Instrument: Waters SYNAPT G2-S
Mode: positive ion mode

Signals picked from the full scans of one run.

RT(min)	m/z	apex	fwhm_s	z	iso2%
1.93	139.040	3.4e3	34	-	-
1.93	375.186	3.0e3	21	-	-
1.93	274.091	2.8e3	24	-	-
1.93	169.134	2.6e3	29	-	-
1.93	334.161	2.5e3	12	-	-
1.93	273.090	2.5e3	21	-	-
1.93	150.091	2.4e3	29	-	-
1.93	210.076	1.6e3	53	-	-
1.93	178.087	1.2e3	50	-	-
1.93	234.079	1.1e3	21	-	-
2.00	117.058	4.9e3	21	-	-
2.00	211.108	4.4e3	29	-	-
2.00	156.078	4.4e3	21	-	-
2.00	267.133	4.1e3	21	-	-
2.00	344.207	3.9e3	16	-	-
2.00	245.098	3.5e3	21	-	-
2.00	145.064	3.2e3	36	-	-
2.00	160.076	2.8e3	34	-	-
2.00	212.091	2.7e3	34	-	-
2.00	215.140	2.1e3	37	-	-
2.00	164.039	1.7e3	21	-	-
2.00	223.108	1.6e3	21	-	-
2.00	138.092	1.6e3	38	-	-
2.00	301.119	1.5e3	53	-	-
2.00	141.056	1.5e3	33	-	-
2.00	124.076	1.1e3	37	-	-
2.06	222.097	5.0e3	29	-	-
2.06	187.109	4.9e3	21	-	-
2.06	127.039	3.9e3	34	-	-
2.06	207.065	3.2e3	26	-	-
2.06	164.071	3.0e3	38	-	-
2.14	400.125	4.8e3	21	-	-
2.14	208.097	4.7e3	26	-	-
2.14	357.116	4.3e3	13	-	-
2.14	403.158	4.0e3	13	-	-
2.14	241.105	4.0e3	34	-	-
2.14	252.086	3.8e3	17	-	-
2.14	425.142	3.6e3	34	-	-
2.14	133.086	3.6e3	29	-	-
2.14	154.087	3.6e3	33	-	-
2.14	439.157	3.5e3	29	-	-
2.14	180.065	3.1e3	38	-	-
2.14	119.050	3.0e3	26	-	-
2.14	122.028	3.0e3	29	-	-
2.14	173.130	2.8e3	29	-	-
2.14	227.139	2.7e3	29	-	-
2.14	241.119	2.5e3	21	-	-
2.14	236.093	2.1e3	29	-	-
2.14	441.172	1.6e3	54	-	-
2.20	290.196	4.2e3	26	-	-
2.20	121.065	2.0e3	111	-	-
2.28	209.080	4.8e3	41	-	-
2.28	131.050	4.1e3	46	-	-
2.28	161.061	2.3e3	41	-	-
2.28	151.112	1.7e3	46	-	-
2.34	340.175	5.0e3	12	-	-
2.34	231.113	3.6e3	21	-	-
2.34	165.070	2.2e3	41	-	-
2.42	156.102	5.1e3	21	-	-
2.42	415.158	4.3e3	29	-	-
2.42	467.190	4.0e3	25	-	-
2.42	147.117	2.7e3	42	-	-
2.42	359.132	2.6e3	21	-	-
2.48	162.056	4.8e3	17	-	-
2.48	179.107	4.6e3	29	-	-
2.48	165.091	3.9e3	25	-	-
2.48	342.191	3.8e3	25	-	-
2.48	322.132	3.3e3	21	-	-
2.48	139.076	2.3e3	20	-	-
2.48	209.154	2.0e3	29	-	-
2.54	385.110	5.0e3	12	-	-
2.54	309.132	4.3e3	34	-	-
2.54	311.147	3.7e3	46	-	-
2.54	320.128	2.4e3	41	-	-
2.54	335.148	2.4e3	20	-	-
2.54	469.204	2.1e3	42	-	-
2.54	280.119	2.1e3	25	-	-
2.54	343.137	1.8e3	42	-	-
2.54	453.172	1.2e3	65	-	-
2.54	277.142	1.1e3	89	-	-
2.54	191.144	1.1e3	44	-	-
2.62	167.107	5.2e3	17	-	-
2.62	449.200	5.2e3	20	-	-
2.62	381.116	4.7e3	37	-	-
2.62	107.050	4.5e3	20	-	-
2.62	263.090	4.1e3	24	-	-
2.62	181.086	4.1e3	17	-	-
2.62	121.102	3.0e3	45	-	-
2.62	413.144	2.5e3	24	-	-
2.62	429.172	2.3e3	20	-	-
2.62	195.100	2.1e3	37	-	-
2.62	205.085	2.0e3	49	-	-
2.62	471.184	1.5e3	37	-	-
2.62	267.157	9.0e2	29	-	-
2.62	413.178	8.4e2	45	-	-
2.68	427.157	4.5e3	29	-	-
2.68	231.102	3.9e3	17	-	-
2.68	107.086	3.9e3	20	-	-
2.68	161.097	2.5e3	61	-	-
2.68	353.157	2.4e3	46	-	-
2.68	365.122	2.4e3	29	-	-
2.68	331.136	2.3e3	29	-	-
2.68	351.142	2.2e3	54	-	-
2.68	489.193	1.8e3	20	-	-
2.68	321.170	1.5e3	29	-	-
2.68	339.177	1.3e3	140	-	-
2.68	335.068	1.1e3	45	-	-
2.68	182.081	7.1e2	32	-	-
2.76	371.132	2.8e3	29	-	-
2.76	211.095	2.5e3	25	-	-
2.76	207.138	2.4e3	29	-	-
2.76	109.065	1.5e3	66	-	-
2.82	502.168	2.9e3	42	-	-
2.82	137.097	2.2e3	46	-	-
2.82	267.104	1.8e3	24	-	-
2.82	352.119	1.8e3	25	-	-
2.82	201.164	1.6e3	33	-	-
2.82	161.133	1.3e3	62	-	-
2.82	409.111	1.1e3	41	-	-
2.90	239.126	4.2e3	24	-	-
2.90	332.152	3.2e3	24	-	-
2.90	251.090	3.0e3	20	-	-
2.90	583.199	2.6e3	24	-	-
2.90	183.101	2.5e3	57	-	-
2.90	325.163	2.1e3	29	-	-
2.90	223.133	1.4e3	33	-	-
2.96	197.081	5.0e3	20	-	-
2.96	135.081	4.2e3	20	-	-
2.96	597.178	4.0e3	40	-	-
2.96	328.175	3.6e3	15	-	-
2.96	235.095	2.2e3	42	-	-
2.96	299.095	1.9e3	15	-	-
2.96	263.128	1.9e3	25	-	-
2.96	399.102	9.3e2	37	-	-
2.96	245.154	7.9e2	49	-	-
3.02	227.126	4.9e3	15	-	-
3.02	111.081	4.5e3	20	-	-
3.02	281.136	4.2e3	20	-	-
3.02	248.090	3.7e3	15	-	-
3.02	266.102	3.7e3	37	-	-
3.02	230.079	3.2e3	29	-	-
3.02	166.086	3.2e3	20	-	-
3.02	425.141	3.2e3	15	-	-
3.02	465.173	1.0e3	40	-	-
3.02	307.151	9.0e2	40	-	-
3.02	379.172	8.6e2	44	-	-
3.02	301.074	6.3e2	20	-	-
3.02	485.196	5.6e2	37	-	-
3.10	151.076	5.1e3	17	-	-
3.10	367.136	4.9e3	17	-	-
3.10	253.143	3.6e3	20	-	-
3.10	235.133	3.1e3	20	-	-
3.10	123.117	1.2e3	40	-	-
3.10	125.987	1.1e3	64	-	-
3.10	171.150	5.3e2	52	-	-
3.16	480.184	4.5e3	17	-	-
3.16	129.070	4.5e3	24	-	-
3.16	399.165	3.8e3	24	-	-
3.16	229.119	3.4e3	40	-	-
3.16	141.070	3.3e3	24	-	-
3.16	311.183	2.2e3	24	-	-
3.16	243.121	1.6e3	20	-	-
3.16	217.122	1.3e3	61	-	-
3.16	136.932	9.2e2	44	-	-
3.16	182.058	8.1e2	44	-	-
3.16	115.965	6.9e2	37	-	-
3.16	117.935	6.0e2	32	-	-
3.24	163.075	4.9e3	17	-	-
3.24	221.117	4.1e3	20	-	-
3.24	265.143	3.0e3	12	-	-
3.24	313.161	7.7e2	21	-	-
3.29	269.150	5.0e3	13	-	-
3.29	219.138	3.3e3	17	-	-
3.29	286.109	3.0e3	17	-	-
3.29	173.133	2.9e3	17	-	-
3.29	130.066	2.5e3	17	-	-
3.29	337.162	1.9e3	24	-	-
3.29	140.069	1.7e3	61	-	-
3.29	126.972	7.5e2	44	-	-
3.37	397.148	4.6e3	15	-	-
3.37	188.071	4.1e3	24	-	-
3.37	287.146	4.0e3	20	-	-
3.37	453.110	3.6e3	24	-	-
3.37	231.100	3.4e3	24	-	-
3.37	149.060	2.7e3	24	-	-
3.37	253.105	2.4e3	32	-	-
3.37	374.255	1.7e3	28	-	-
3.37	293.173	1.1e3	32	-	-
3.37	229.141	1.1e3	20	-	-
3.37	305.136	7.0e2	41	-	-
3.43	335.147	5.0e3	25	-	-
3.43	165.091	4.5e3	12	-	-
3.43	259.095	3.2e3	20	-	-
3.43	401.117	3.1e3	24	-	-
3.43	291.120	2.9e3	25	-	-
3.43	347.149	2.5e3	28	-	-
3.43	306.136	1.7e3	33	-	-
3.43	388.166	8.3e2	37	-	-
3.43	220.067	7.9e2	28	-	-
3.43	141.959	7.0e2	44	-	-
3.43	130.967	4.9e2	40	-	-
3.49	269.136	3.7e3	15	-	-
3.49	429.185	3.3e3	12	-	-
3.49	239.127	3.1e3	20	-	-
3.49	233.154	2.7e3	15	-	-
3.49	175.149	2.5e3	15	-	-
3.49	445.167	2.0e3	28	-	-
3.49	459.102	1.8e3	29	-	-
3.49	431.188	1.8e3	45	-	-
3.49	363.177	9.0e2	62	-	-
3.49	321.165	6.1e2	15	-	-
3.57	161.060	4.9e3	12	-	-
3.57	411.198	4.1e3	17	-	-
3.63	309.168	1.5e3	58	-	-
3.63	427.230	1.3e3	20	-	-
3.63	190.933	1.0e3	52	-	-
3.63	159.957	6.7e2	61	-	-
3.71	295.152	5.2e3	20	-	-
3.71	471.219	5.1e3	20	-	-
3.71	316.212	4.2e3	17	-	-
3.71	200.056	3.1e3	20	-	-
3.71	231.136	2.8e3	17	-	-
3.71	201.050	2.8e3	32	-	-
3.71	444.132	2.7e3	41	-	-
3.71	439.154	2.1e3	41	-	-
3.71	451.122	1.7e3	22	-	-
3.71	301.074	1.5e3	29	-	-
3.71	455.087	1.5e3	54	-	-
3.71	110.976	7.2e2	46	-	-
3.71	196.976	7.0e2	51	-	-
3.77	301.143	4.6e3	13	-	-
3.77	173.060	4.5e3	16	-	-
3.77	152.062	4.4e3	20	-	-
3.77	399.164	4.4e3	17	-	-
3.77	144.093	4.3e3	20	-	-
3.77	130.077	3.9e3	17	-	-
3.77	168.081	3.7e3	25	-	-
3.77	249.111	3.6e3	34	-	-
3.77	195.117	3.6e3	25	-	-
3.77	243.138	3.6e3	12	-	-
3.77	469.177	3.3e3	29	-	-
3.77	209.132	3.3e3	25	-	-
3.77	231.101	3.2e3	25	-	-
3.77	169.102	3.1e3	13	-	-
3.77	303.090	2.8e3	20	-	-
3.77	127.055	2.7e3	25	-	-
3.77	349.095	2.6e3	25	-	-
3.77	419.101	2.5e3	20	-	-
3.77	185.132	2.5e3	24	-	-
3.77	195.081	2.3e3	37	-	-
3.77	319.062	1.9e3	29	-	-
3.77	349.074	1.3e3	41	-	-
3.77	179.054	1.3e3	25	-	-
3.77	394.196	1.2e3	32	-	-
3.77	636.188	1.0e3	25	-	-
3.77	167.975	1.0e3	54	-	-
3.77	174.013	1.0e3	74	-	-
3.77	232.997	8.6e2	62	-	-
3.77	126.948	8.5e2	20	-	-
3.85	223.096	3.2e3	24	-	-
3.85	421.113	2.3e3	29	-	-
3.85	497.126	2.1e3	32	-	-
3.85	211.132	1.9e3	29	-	-
3.85	185.096	1.9e3	58	-	-
3.85	221.154	8.0e2	74	-	-
3.91	261.111	4.2e3	24	-	-
3.91	229.085	3.6e3	17	-	-
3.91	263.089	2.9e3	25	-	-
3.91	342.055	1.4e3	20	-	-
3.91	455.165	1.3e3	37	-	-
3.91	181.050	1.2e3	41	-	-
3.91	414.269	8.0e2	83	-	-
3.91	508.074	7.3e2	32	-	-
3.97	423.124	1.4e3	46	-	-
4.05	247.133	4.7e3	21	-	-
4.05	156.090	3.2e3	29	-	-
4.05	618.720	3.2e3	24	-	-
4.05	113.024	2.1e3	66	-	-
4.05	173.133	2.0e3	32	-	-
4.05	203.071	2.0e3	44	-	-
4.05	318.055	1.1e3	24	-	-
4.11	311.146	4.1e3	21	-	-
4.11	452.076	4.0e3	29	-	-
4.11	328.105	3.6e3	29	-	-
4.11	267.098	3.3e3	13	-	-
4.11	204.087	1.9e3	34	-	-
4.19	279.158	5.1e3	13	-	-
4.19	133.065	4.6e3	21	-	-
4.19	433.080	4.3e3	25	-	-
4.19	285.112	3.2e3	17	-	-
4.19	181.065	3.0e3	22	-	-
4.19	203.046	2.8e3	29	-	-
4.19	469.063	2.8e3	34	-	-
4.19	241.122	2.2e3	29	-	-
4.19	182.057	1.9e3	32	-	-
4.19	523.253	1.9e3	32	-	-
4.19	453.137	1.3e3	25	-	-
4.19	245.026	1.1e3	34	-	-
4.19	471.059	1.1e3	29	-	-
4.19	448.044	8.3e2	34	-	-
4.25	159.039	3.9e3	17	-	-
4.25	229.053	3.2e3	25	-	-
4.25	269.117	2.5e3	25	-	-
4.25	402.039	2.3e3	17	-	-
4.25	467.060	2.2e3	58	-	-
4.25	436.098	1.9e3	29	-	-
4.25	508.084	1.2e3	41	-	-
4.25	356.033	1.2e3	17	-	-
4.25	168.044	1.1e3	29	-	-
4.25	526.086	1.1e3	34	-	-
4.33	409.147	3.0e3	24	-	-
4.33	435.095	1.4e3	24	-	-
4.33	321.167	1.0e3	66	-	-
4.39	393.118	2.7e3	20	-	-
4.45	219.138	4.5e3	24	-	-
4.45	249.148	4.2e3	29	-	-
4.45	201.128	3.9e3	16	-	-
4.45	171.081	3.7e3	16	-	-
4.45	163.112	3.5e3	16	-	-
4.45	132.081	2.5e3	29	-	-
4.45	187.112	2.5e3	29	-	-
4.45	217.044	2.4e3	54	-	-
4.45	189.128	1.7e3	36	-	-
4.45	161.097	1.6e3	32	-	-
4.45	121.102	1.3e3	29	-	-
4.45	109.102	1.3e3	32	-	-
4.45	435.100	9.5e2	34	-	-
4.45	436.004	5.4e2	34	-	-
4.53	263.106	4.7e3	16	-	-
4.53	153.070	4.6e3	17	-	-
4.53	631.197	4.0e3	17	2	-
4.53	149.133	3.9e3	20	-	-
4.53	135.081	3.8e3	17	-	-
4.53	152.062	3.5e3	17	-	-
4.53	127.055	2.9e3	20	-	-
4.53	158.073	2.7e3	25	-	-
4.53	687.195	2.3e3	20	-	-
4.53	217.122	2.2e3	20	-	-
4.53	202.044	1.8e3	20	-	-
4.53	195.138	1.7e3	22	-	-
4.53	167.086	1.5e3	17	-	-
4.53	194.118	8.0e2	89	-	-
4.53	193.159	7.0e2	49	-	-
4.59	253.142	4.0e3	29	-	-
4.59	507.082	3.2e3	22	-	-
4.59	233.154	2.7e3	29	-	-
4.59	291.031	2.6e3	25	-	-
4.59	422.065	2.0e3	20	-	-
4.59	269.136	1.8e3	29	-	-
4.59	301.163	1.5e3	29	-	-
4.59	473.079	1.4e3	34	-	-
4.59	147.039	1.3e3	44	-	-
4.59	273.112	1.1e3	25	-	-
4.59	195.087	4.2e2	73	-	-
4.67	281.076	5.0e3	25	-	-
4.67	235.133	4.3e3	25	-	-
4.67	175.112	3.8e3	25	-	-
4.67	354.228	2.9e3	17	-	-
4.67	115.039	2.2e3	25	-	-
4.67	387.163	2.0e3	25	-	-
4.73	333.131	3.7e3	17	-	-
4.73	172.976	3.2e3	74	-	-
4.73	257.117	2.9e3	20	-	-
4.73	445.145	2.5e3	25	-	-
4.73	221.117	1.2e3	20	-	-
4.73	126.948	5.9e2	36	-	-
4.81	157.101	4.6e3	15	-	-
4.81	165.091	4.5e3	28	-	-
4.81	473.200	5.6e2	48	-	-
4.81	120.082	4.8e2	33	-	-
4.87	121.065	4.0e3	20	-	-
4.87	393.115	3.7e3	28	-	-
4.87	189.091	3.6e3	17	-	-
4.87	305.100	5.9e2	45	-	-
4.87	141.984	5.1e2	65	-	-
4.93	307.115	2.0e3	15	-	-
4.93	126.972	1.2e3	68	-	-
4.93	289.143	9.5e2	15	-	-
4.93	486.234	7.4e2	37	-	-
4.93	207.111	5.6e2	53	-	-
5.01	223.170	4.1e3	20	-	-
5.01	247.133	3.8e3	13	-	-
5.01	281.172	3.8e3	20	-	-
5.01	247.098	1.5e3	20	-	-
5.01	373.125	6.0e2	24	-	-
5.01	391.066	5.5e2	21	-	-
5.07	209.118	3.5e3	16	-	-
5.07	423.160	3.3e3	25	-	-
5.07	149.060	1.9e3	21	-	-
5.07	149.097	1.0e3	62	-	-
5.07	263.128	1.0e3	16	-	-
5.07	217.104	5.1e2	60	-	-
5.07	103.055	4.8e2	21	-	-
5.07	131.951	4.3e2	56	-	-
5.07	239.165	4.0e2	36	-	-
5.07	179.917	3.7e2	45	-	-
5.15	501.099	4.3e3	16	-	-
5.15	119.086	2.9e3	20	-	-
5.15	452.075	2.7e3	13	-	-
5.15	261.080	2.5e3	13	-	-
